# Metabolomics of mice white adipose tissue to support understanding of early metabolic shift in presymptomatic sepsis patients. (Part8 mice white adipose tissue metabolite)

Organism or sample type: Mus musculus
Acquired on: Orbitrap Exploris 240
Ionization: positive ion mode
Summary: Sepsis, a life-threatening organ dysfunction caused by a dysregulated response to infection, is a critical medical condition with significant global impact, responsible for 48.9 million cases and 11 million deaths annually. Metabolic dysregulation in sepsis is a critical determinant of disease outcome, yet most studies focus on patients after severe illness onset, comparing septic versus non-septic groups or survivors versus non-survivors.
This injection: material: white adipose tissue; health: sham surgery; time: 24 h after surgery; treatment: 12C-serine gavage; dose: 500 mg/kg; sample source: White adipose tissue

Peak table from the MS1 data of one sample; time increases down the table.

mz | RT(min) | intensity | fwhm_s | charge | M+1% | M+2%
219.174 | 8.76 | 4.3e5 | 5 | - | - | -
279.204 | 8.76 | 3.7e5 | 3 | - | - | -
163.075 | 8.76 | 3.1e5 | 3 | - | - | -
343.154 | 8.76 | 9.9e4 | 3 | - | - | -
197.190 | 8.76 | 8.6e4 | 3 | - | - | -
520.333 | 8.76 | 8.6e4 | 22 | - | - | -
265.216 | 8.76 | 6.6e4 | 13 | - | - | -
177.127 | 8.77 | 3.3e5 | 4 | - | - | -
98.984 | 8.77 | 2.9e5 | 3 | - | - | -
275.222 | 8.77 | 2.0e5 | 60 | - | - | -
193.122 | 8.77 | 1.8e5 | 3 | - | - | -
155.047 | 8.77 | 1.8e5 | 3 | - | - | -
332.292 | 8.77 | 1.6e5 | 5 | - | - | -
553.408 | 8.77 | 1.5e5 | 49 | - | - | -
159.117 | 8.77 | 1.5e5 | 3 | - | - | -
146.974 | 8.77 | 1.0e5 | 44 | - | - | -
331.284 | 8.78 | 2.5e5 | 25 | - | - | -
88.968 | 8.78 | 2.5e5 | 60 | - | - | -
681.997 | 8.78 | 1.9e5 | 3 | - | - | -
646.437 | 8.81 | 4.9e5 | 3 | 2 | 67 | -
684.386 | 8.81 | 3.9e5 | 3 | 2 | 90 | -
427.328 | 8.81 | 3.9e5 | 3 | - | - | -
856.673 | 8.81 | 3.4e5 | 3 | - | - | -
498.257 | 8.81 | 3.4e5 | 4 | - | - | -
638.951 | 8.81 | 3.1e5 | 3 | - | - | -
499.264 | 8.81 | 2.9e5 | 4 | - | - | -
428.333 | 8.81 | 2.6e5 | 3 | - | - | -
130.963 | 8.81 | 2.6e5 | 5 | - | - | -
149.961 | 8.81 | 1.5e5 | 8 | - | - | -
513.245 | 8.82 | 6.0e5 | 4 | - | - | -
457.358 | 8.82 | 5.5e5 | 4 | - | - | -
613.170 | 8.82 | 5.4e5 | 5 | - | - | -
394.303 | 8.82 | 5.2e5 | 4 | - | - | -
846.610 | 8.82 | 4.5e5 | 4 | - | - | -
474.354 | 8.82 | 4.3e5 | 5 | - | - | -
509.389 | 8.82 | 4.2e5 | 3 | - | - | -
673.396 | 8.82 | 4.2e5 | 3 | - | - | -
341.277 | 8.82 | 4.1e5 | 3 | - | - | -
503.289 | 8.82 | 3.9e5 | 5 | - | - | -
497.272 | 8.82 | 3.6e5 | 4 | - | - | -
